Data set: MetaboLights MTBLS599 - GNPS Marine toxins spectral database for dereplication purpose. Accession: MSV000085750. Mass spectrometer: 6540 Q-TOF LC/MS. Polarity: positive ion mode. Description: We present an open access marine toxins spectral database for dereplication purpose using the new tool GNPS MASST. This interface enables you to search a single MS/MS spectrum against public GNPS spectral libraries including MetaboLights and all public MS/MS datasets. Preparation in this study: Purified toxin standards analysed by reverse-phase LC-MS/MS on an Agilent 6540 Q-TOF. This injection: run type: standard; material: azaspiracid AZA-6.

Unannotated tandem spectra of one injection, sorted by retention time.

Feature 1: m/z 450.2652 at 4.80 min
Peak mz Abundance
1 91.0534 27
2 89.0592 62
3 88.0747 19
4 87.0436 33
5 81.0691 21
6 79.0538 17
7 77.0382 38
8 73.0284 21
9 71.0486 19
10 70.0647 39
11 69.0699 20
12 67.0534 32
13 64.9268 44
14 62.9287 100

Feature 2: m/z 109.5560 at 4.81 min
Peak mz Abundance
1 95.0838 16
2 91.0539 24
3 89.0593 61
4 88.0754 24
5 87.0436 22
6 81.0695 22
7 79.0537 18
8 77.0381 31
9 73.0276 16
10 70.0650 39
11 69.0695 19
12 67.0536 33
13 64.9267 40
14 62.9287 100

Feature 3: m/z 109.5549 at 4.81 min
Peak mz Abundance
1 91.0535 33
2 89.0592 67
3 88.0754 35
4 87.0439 18
5 81.0694 23
6 79.0538 29
7 77.0382 35
8 73.0278 21
9 71.0852 17
10 70.0647 53
11 69.0692 22
12 67.0537 25
13 64.9266 39
14 62.9286 100

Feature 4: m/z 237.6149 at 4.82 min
Peak mz Abundance
1 91.0537 26
2 89.0593 65
3 88.0750 38
4 87.0432 24
5 81.0692 26
6 79.0540 21
7 77.0382 33
8 73.0277 23
9 71.0851 19
10 70.0648 58
11 69.0693 22
12 67.0535 25
13 64.9268 39
14 62.9285 100

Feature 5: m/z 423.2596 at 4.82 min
Peak mz Abundance
1 133.0849 18
2 91.0532 20
3 89.0594 59
4 88.0751 26
5 87.0436 23
6 81.0690 16
7 79.0537 16
8 77.0385 24
9 73.0275 19
10 70.0648 63
11 69.0692 17
12 67.0541 26
13 64.9268 39
14 62.9287 100

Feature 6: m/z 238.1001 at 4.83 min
Peak mz Abundance
1 91.0537 28
2 89.0593 61
3 88.0751 36
4 87.0438 24
5 81.0692 26
6 79.0529 21
7 77.0386 26
8 73.0277 21
9 71.0853 25
10 70.0645 80
11 69.0694 21
12 67.0538 30
13 64.9267 42
14 62.9286 100

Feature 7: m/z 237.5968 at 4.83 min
Peak mz Abundance
1 133.0854 23
2 91.0535 17
3 89.0591 77
4 88.0753 28
5 87.0431 27
6 81.0690 21
7 79.0538 20
8 77.0375 29
9 71.0848 20
10 70.0647 83
11 69.0693 20
12 67.0536 31
13 64.9268 47
14 62.9286 100

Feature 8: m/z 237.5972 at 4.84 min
Peak mz Abundance
1 133.0848 23
2 89.0592 81
3 88.0749 38
4 87.0437 30
5 81.0696 25
6 79.0537 22
7 77.0377 35
8 73.0283 26
9 71.0852 24
10 70.0651 95
11 69.0695 21
12 67.0535 37
13 64.9265 47
14 62.9284 100

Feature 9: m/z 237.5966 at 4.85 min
Peak mz Abundance
1 93.0696 19
2 91.0539 25
3 89.0593 67
4 88.0753 36
5 87.0436 22
6 81.0693 26
7 79.0537 19
8 77.0386 25
9 71.0849 20
10 70.0648 73
11 69.0696 18
12 67.0539 26
13 64.9267 39
14 62.9285 100

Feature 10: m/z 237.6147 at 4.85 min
Peak mz Abundance
1 133.0855 20
2 91.0536 20
3 89.0591 59
4 88.0749 39
5 87.0432 21
6 81.0693 20
7 79.0540 22
8 77.0384 31
9 71.0852 21
10 70.0649 76
11 69.0695 19
12 67.0537 27
13 64.9268 45
14 62.9286 100

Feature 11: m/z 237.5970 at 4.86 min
Peak mz Abundance
1 91.0536 24
2 89.0590 72
3 88.0752 33
4 87.0438 26
5 81.0695 22
6 79.0537 21
7 77.0377 37
8 73.0280 22
9 71.0852 17
10 70.0647 85
11 69.0692 18
12 67.0541 32
13 64.9267 40
14 62.9286 100

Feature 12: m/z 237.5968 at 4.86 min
Peak mz Abundance
1 133.0851 18
2 95.0848 22
3 91.0538 23
4 89.0592 55
5 88.0754 24
6 87.0435 19
7 79.0539 25
8 77.0381 24
9 73.0290 20
10 71.0853 18
11 70.0647 63
12 67.0537 28
13 64.9268 41
14 62.9288 100

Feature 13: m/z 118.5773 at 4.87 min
Peak mz Abundance
1 95.0851 18
2 91.0535 21
3 89.0590 54
4 88.0752 34
5 87.0430 23
6 81.0694 20
7 79.0535 17
8 77.0380 29
9 71.0855 21
10 70.0648 53
11 69.0691 17
12 67.0540 30
13 64.9267 42
14 62.9285 100

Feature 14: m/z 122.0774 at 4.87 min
Peak mz Abundance
1 95.0846 17
2 91.0526 20
3 89.0596 60
4 88.0750 23
5 87.0429 30
6 81.0699 22
7 77.0378 36
8 73.0274 17
9 71.0854 18
10 70.0647 57
11 69.0698 19
12 67.0536 27
13 64.9267 43
14 62.9285 100

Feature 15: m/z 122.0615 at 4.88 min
Peak mz Abundance
1 93.0688 18
2 91.0535 25
3 89.0590 74
4 88.0752 20
5 87.0433 25
6 81.0694 16
7 79.0535 21
8 77.0383 32
9 73.0283 25
10 71.0854 20
11 70.0646 42
12 67.0537 27
13 64.9266 42
14 62.9286 100

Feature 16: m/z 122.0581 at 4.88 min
Peak mz Abundance
1 93.0688 16
2 91.0539 27
3 89.0594 54
4 88.0752 20
5 87.0434 27
6 81.0695 21
7 79.0540 19
8 77.0381 25
9 73.0275 18
10 70.0647 45
11 69.0696 15
12 67.0536 21
13 64.9267 45
14 62.9284 100

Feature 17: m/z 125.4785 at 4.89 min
Peak mz Abundance
1 95.0846 17
2 91.0542 31
3 89.0595 61
4 87.0434 25
5 81.0693 23
6 79.0533 23
7 77.0380 32
8 73.0280 20
9 71.0852 15
10 70.0648 38
11 69.0696 18
12 67.0536 22
13 64.9266 40
14 62.9287 100

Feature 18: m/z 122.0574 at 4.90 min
Peak mz Abundance
1 95.0850 17
2 91.0538 25
3 89.0593 54
4 87.0430 17
5 81.0691 17
6 79.0541 16
7 77.0381 27
8 73.0276 13
9 71.0849 15
10 70.0643 31
11 69.0696 18
12 67.0539 25
13 64.9268 42
14 62.9287 100

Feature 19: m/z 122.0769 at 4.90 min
Peak mz Abundance
1 95.0849 18
2 91.0537 23
3 89.0593 53
4 88.0752 15
5 87.0432 22
6 81.0697 24
7 79.0528 17
8 77.0378 33
9 73.0280 15
10 70.0647 40
11 69.0696 20
12 67.0539 26
13 64.9266 39
14 62.9286 100

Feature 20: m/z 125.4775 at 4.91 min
Peak mz Abundance
1 95.0851 15
2 93.0693 14
3 91.0544 24
4 89.0591 61
5 87.0435 22
6 81.0692 20
7 79.0539 22
8 77.0379 34
9 73.0283 17
10 70.0649 36
11 69.0691 15
12 67.0539 30
13 64.9266 43
14 62.9286 100

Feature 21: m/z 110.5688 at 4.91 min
Peak mz Abundance
1 105.0690 17
2 95.0853 19
3 93.0694 15
4 91.0536 27
5 89.0594 66
6 87.0438 17
7 81.0695 23
8 79.0538 23
9 77.0380 43
10 70.0647 34
11 69.0696 22
12 67.0538 27
13 64.9265 37
14 62.9287 100

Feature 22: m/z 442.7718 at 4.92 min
Peak mz Abundance
1 133.0851 24
2 105.0701 17
3 91.0534 38
4 89.0594 64
5 87.0437 23
6 81.0691 21
7 79.0539 31
8 77.0383 46
9 73.0283 25
10 70.0649 35
11 69.0690 19
12 67.0534 22
13 64.9268 38
14 62.9286 100

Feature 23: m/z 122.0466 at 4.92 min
Peak mz Abundance
1 95.0753 16
2 91.0448 42
3 89.0505 68
4 87.0350 24
5 81.0619 18
6 79.0457 21
7 77.0306 44
8 73.0208 20
9 70.0580 34
10 69.0627 23
11 67.0471 29
12 65.0320 20
13 64.9203 52
14 62.9226 100

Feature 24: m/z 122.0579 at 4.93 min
Peak mz Abundance
1 107.0483 17
2 95.0850 15
3 91.0539 47
4 89.0593 59
5 87.0436 21
6 81.0694 23
7 79.0535 21
8 77.0383 49
9 73.0285 21
10 70.0645 26
11 69.0698 16
12 67.0538 26
13 64.9267 46
14 62.9286 100

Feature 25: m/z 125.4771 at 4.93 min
Peak mz Abundance
1 107.0485 20
2 91.0537 70
3 89.0588 77
4 87.0436 23
5 81.0690 21
6 79.0538 28
7 77.0381 64
8 73.0280 21
9 71.0848 18
10 70.0645 31
11 69.0695 23
12 67.0537 34
13 64.9267 49
14 62.9283 100

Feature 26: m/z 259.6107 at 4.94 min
Peak mz Abundance
1 135.0422 21
2 91.0540 74
3 89.0592 66
4 88.0750 19
5 87.0434 28
6 81.0694 25
7 77.0383 61
8 73.0283 26
9 71.0489 20
10 70.0649 42
11 69.0693 26
12 67.0535 29
13 64.9267 41
14 62.9287 100

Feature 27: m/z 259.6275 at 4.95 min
Peak mz Abundance
1 133.0852 20
2 91.0538 63
3 89.0594 56
4 87.0434 24
5 81.0696 26
6 79.0540 21
7 77.0379 54
8 73.0281 27
9 70.0649 27
10 69.0694 22
11 67.0536 25
12 65.0377 17
13 64.9268 38
14 62.9286 100

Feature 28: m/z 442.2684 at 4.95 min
Peak mz Abundance
1 135.0430 16
2 133.0847 18
3 91.0536 62
4 89.0591 61
5 87.0438 21
6 81.0691 18
7 79.0539 29
8 77.0383 55
9 73.0282 25
10 70.0651 36
11 69.0692 22
12 67.0536 32
13 64.9267 37
14 62.9286 100

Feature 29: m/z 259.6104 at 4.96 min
Peak mz Abundance
1 135.0432 18
2 133.0861 18
3 91.0539 57
4 89.0592 65
5 87.0432 21
6 81.0688 20
7 79.0534 21
8 77.0381 48
9 73.0281 25
10 70.0650 42
11 69.0686 17
12 67.0533 31
13 64.9268 35
14 62.9285 100

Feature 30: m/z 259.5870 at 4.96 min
Peak mz Abundance
1 133.0749 20
2 105.0605 20
3 91.0461 69
4 89.0519 52
5 87.0355 23
6 81.0622 20
7 79.0474 23
8 77.0316 59
9 73.0216 34
10 71.0789 22
11 70.0590 53
12 67.0479 27
13 64.9211 44
14 62.9231 100

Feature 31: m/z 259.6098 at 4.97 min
Peak mz Abundance
1 133.0863 21
2 91.0536 82
3 89.0590 59
4 88.0750 27
5 87.0437 25
6 79.0539 27
7 77.0382 54
8 73.0280 31
9 70.0645 57
10 69.0696 26
11 67.0538 29
12 65.0381 21
13 64.9268 38
14 62.9285 100

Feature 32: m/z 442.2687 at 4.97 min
Peak mz Abundance
1 135.0433 26
2 91.0534 70
3 89.0590 71
4 88.0749 26
5 79.0537 28
6 77.0381 57
7 73.0282 33
8 71.0852 21
9 70.0648 97
10 69.0696 26
11 67.0537 33
12 64.9268 46
13 63.0227 22
14 62.9286 100

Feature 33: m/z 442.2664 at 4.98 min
Peak mz Abundance
1 135.0433 29
2 105.0686 24
3 91.0536 95
4 89.0592 64
5 88.0755 45
6 87.0434 27
7 79.0535 26
8 77.0382 71
9 73.0281 39
10 71.0844 25
11 70.0649 100
12 67.0535 27
13 64.9267 38
14 62.9285 100

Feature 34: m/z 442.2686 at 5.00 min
Peak mz Abundance
1 135.0430 19
2 95.0844 20
3 91.0539 49
4 89.0591 48
5 88.0755 33
6 79.0539 16
7 77.0381 43
8 73.0278 25
9 71.0854 24
10 70.0648 100
11 69.0694 20
12 67.0536 25
13 64.9266 37
14 62.9285 91

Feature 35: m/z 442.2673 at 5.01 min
Peak mz Abundance
1 133.0855 18
2 91.0535 32
3 89.0592 50
4 88.0753 40
5 87.0430 14
6 81.0694 15
7 79.0538 19
8 77.0380 32
9 73.0277 22
10 70.0647 100
11 69.0696 18
12 67.0540 17
13 64.9268 37
14 62.9286 83

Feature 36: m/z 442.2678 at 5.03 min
Peak mz Abundance
1 95.0848 19
2 93.0685 17
3 91.0535 29
4 89.0589 54
5 88.0749 31
6 87.0436 18
7 81.0691 20
8 79.0542 26
9 77.0381 43
10 70.0648 84
11 69.0689 21
12 67.0539 34
13 64.9266 36
14 62.9283 100

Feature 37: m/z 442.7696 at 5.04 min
Peak mz Abundance
1 95.0852 17
2 91.0536 41
3 89.0595 65
4 88.0748 24
5 87.0437 17
6 81.0693 21
7 79.0540 19
8 77.0381 46
9 73.0276 25
10 70.0647 53
11 69.0695 24
12 67.0537 31
13 64.9270 42
14 62.9286 100

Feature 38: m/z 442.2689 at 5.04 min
Peak mz Abundance
1 133.0852 22
2 91.0539 36
3 89.0593 67
4 88.0750 20
5 87.0442 21
6 81.0694 28
7 79.0540 22
8 77.0383 40
9 73.0281 19
10 70.0646 60
11 69.0695 24
12 67.0539 29
13 64.9266 44
14 62.9285 100

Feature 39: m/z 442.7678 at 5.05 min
Peak mz Abundance
1 95.0853 17
2 91.0530 30
3 89.0593 57
4 88.0752 22
5 81.0693 22
6 79.0534 19
7 77.0381 43
8 73.0276 24
9 71.0851 23
10 70.0650 56
11 69.0697 22
12 67.0538 31
13 64.9265 41
14 62.9286 100

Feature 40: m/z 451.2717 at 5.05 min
Peak mz Abundance
1 91.0537 39
2 89.0595 63
3 88.0746 21
4 87.0431 21
5 81.0689 26
6 79.0536 21
7 77.0379 54
8 73.0280 26
9 71.0487 21
10 70.0647 38
11 69.0695 27
12 67.0536 32
13 64.9268 44
14 62.9286 100

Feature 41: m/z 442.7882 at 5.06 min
Peak mz Abundance
1 95.0844 20
2 91.0538 35
3 89.0597 73
4 87.0442 19
5 81.0696 23
6 79.0537 24
7 77.0382 42
8 73.0278 26
9 71.0855 19
10 70.0644 54
11 69.0695 25
12 67.0539 33
13 64.9268 49
14 62.9284 100

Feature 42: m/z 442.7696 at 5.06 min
Peak mz Abundance
1 91.0537 35
2 89.0593 60
3 88.0753 23
4 87.0441 27
5 81.0694 24
6 79.0538 22
7 77.0385 41
8 73.0275 20
9 71.0850 19
10 70.0648 43
11 69.0694 19
12 67.0540 29
13 64.9267 40
14 62.9286 100

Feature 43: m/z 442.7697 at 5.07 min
Peak mz Abundance
1 93.0696 15
2 91.0537 25
3 89.0591 56
4 88.0758 17
5 87.0431 21
6 81.0695 24
7 79.0534 18
8 77.0383 37
9 73.0281 20
10 70.0653 35
11 69.0695 23
12 67.0533 26
13 64.9269 35
14 62.9286 100

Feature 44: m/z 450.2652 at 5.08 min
Peak mz Abundance
1 95.0843 21
2 91.0533 39
3 89.0596 70
4 87.0437 18
5 81.0690 23
6 79.0541 26
7 77.0382 32
8 73.0279 15
9 71.0856 19
10 70.0651 33
11 69.0695 17
12 67.0534 31
13 64.9268 43
14 62.9286 100

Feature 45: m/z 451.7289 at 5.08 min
Peak mz Abundance
1 95.0760 19
2 91.0447 30
3 89.0508 72
4 87.0355 28
5 81.0619 22
6 79.0461 25
7 77.0307 43
8 73.0208 21
9 71.0421 19
10 70.0581 42
11 69.0627 20
12 67.0473 37
13 64.9204 44
14 62.9225 100

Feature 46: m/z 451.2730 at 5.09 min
Peak mz Abundance
1 133.0856 17
2 95.0846 26
3 91.0538 26
4 89.0589 70
5 87.0430 21
6 81.0693 21
7 79.0537 18
8 77.0383 39
9 71.0851 17
10 70.0654 36
11 69.0696 27
12 67.0536 33
13 64.9268 37
14 62.9285 100

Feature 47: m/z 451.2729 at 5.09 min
Peak mz Abundance
1 133.0857 21
2 95.0849 27
3 91.0538 30
4 89.0588 74
5 81.0692 26
6 79.0537 27
7 77.0381 48
8 73.0279 28
9 71.0848 22
10 70.0648 31
11 69.0697 22
12 67.0533 35
13 64.9267 38
14 62.9284 100

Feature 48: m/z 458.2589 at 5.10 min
Peak mz Abundance
1 95.0847 23
2 91.0540 38
3 89.0593 71
4 87.0436 18
5 81.0691 21
6 79.0538 22
7 77.0380 34
8 71.0848 22
9 70.0651 34
10 69.0696 22
11 67.0535 32
12 65.0380 18
13 64.9266 41
14 62.9284 100

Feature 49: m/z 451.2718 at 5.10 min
Peak mz Abundance
1 95.0846 19
2 91.0536 36
3 89.0591 71
4 87.0433 23
5 81.0691 25
6 79.0537 21
7 77.0384 43
8 73.0281 23
9 71.0851 26
10 70.0651 45
11 69.0694 22
12 67.0536 31
13 64.9267 44
14 62.9286 100

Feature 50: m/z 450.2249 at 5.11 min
Peak mz Abundance
1 95.0761 23
2 93.0613 20
3 91.0454 29
4 89.0512 62
5 87.0359 24
6 81.0617 23
7 79.0467 28
8 77.0310 42
9 71.0788 31
10 70.0586 33
11 69.0630 26
12 67.0477 32
13 64.9209 40
14 62.9228 100

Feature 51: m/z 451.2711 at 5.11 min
Peak mz Abundance
1 93.0685 17
2 91.0536 30
3 89.0592 80
4 87.0434 26
5 81.0691 25
6 79.0543 26
7 77.0380 49
8 73.0283 18
9 71.0847 26
10 70.0650 34
11 69.0696 26
12 67.0538 36
13 64.9270 43
14 62.9287 100

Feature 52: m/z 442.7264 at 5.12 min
Peak mz Abundance
1 95.0760 17
2 91.0452 34
3 89.0514 73
4 87.0355 24
5 81.0619 29
6 79.0460 18
7 77.0308 44
8 73.0212 22
9 71.0780 20
10 70.0588 38
11 69.0632 19
12 67.0474 33
13 64.9207 49
14 62.9228 100

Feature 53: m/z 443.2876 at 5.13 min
Peak mz Abundance
1 93.0688 24
2 91.0538 35
3 89.0590 63
4 87.0434 27
5 81.0695 23
6 79.0537 24
7 77.0381 49
8 73.0277 19
9 71.0849 20
10 70.0651 26
11 69.0697 28
12 67.0539 30
13 64.9269 43
14 62.9287 100

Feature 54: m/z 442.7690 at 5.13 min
Peak mz Abundance
1 133.0846 23
2 91.0537 29
3 89.0591 78
4 87.0449 22
5 81.0690 24
6 79.0546 20
7 77.0382 41
8 73.0281 19
9 71.0855 19
10 70.0655 33
11 69.0692 25
12 67.0537 34
13 64.9267 43
14 62.9288 100

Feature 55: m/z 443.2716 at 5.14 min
Peak mz Abundance
1 93.0691 21
2 91.0539 30
3 89.0591 79
4 87.0432 22
5 81.0699 20
6 79.0539 28
7 77.0380 43
8 73.0279 22
9 71.0852 24
10 70.0649 34
11 69.0694 32
12 67.0539 35
13 64.9267 43
14 62.9285 100

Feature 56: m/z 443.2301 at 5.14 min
Peak mz Abundance
1 95.0759 19
2 91.0456 32
3 89.0509 62
4 88.0666 20
5 87.0357 17
6 81.0618 20
7 79.0461 26
8 77.0308 39
9 71.0783 23
10 70.0582 42
11 69.0630 25
12 67.0475 32
13 64.9208 43
14 62.9227 100

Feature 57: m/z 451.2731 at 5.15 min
Peak mz Abundance
1 133.0859 23
2 95.0854 19
3 91.0539 30
4 89.0594 80
5 87.0438 19
6 81.0696 28
7 79.0543 21
8 77.0384 46
9 71.0848 22
10 70.0647 40
11 69.0692 25
12 67.0537 32
13 64.9269 46
14 62.9286 100

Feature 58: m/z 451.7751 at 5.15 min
Peak mz Abundance
1 95.0841 17
2 93.0696 15
3 91.0536 24
4 89.0595 58
5 87.0436 18
6 81.0692 20
7 79.0541 18
8 77.0385 39
9 71.0844 16
10 70.0645 27
11 69.0694 26
12 67.0537 25
13 64.9265 38
14 62.9287 100

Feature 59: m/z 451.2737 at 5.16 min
Peak mz Abundance
1 95.0850 19
2 91.0540 35
3 89.0595 78
4 87.0436 18
5 81.0687 24
6 79.0538 22
7 77.0379 35
8 73.0277 20
9 71.0849 18
10 70.0648 33
11 69.0689 28
12 67.0536 33
13 64.9268 48
14 62.9286 100

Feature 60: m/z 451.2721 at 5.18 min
Peak mz Abundance
1 95.0844 21
2 91.0538 28
3 89.0595 62
4 87.0432 29
5 81.0697 27
6 79.0537 23
7 77.0380 35
8 73.0278 16
9 71.0853 23
10 70.0647 28
11 69.0696 24
12 67.0537 24
13 64.9268 41
14 62.9285 100
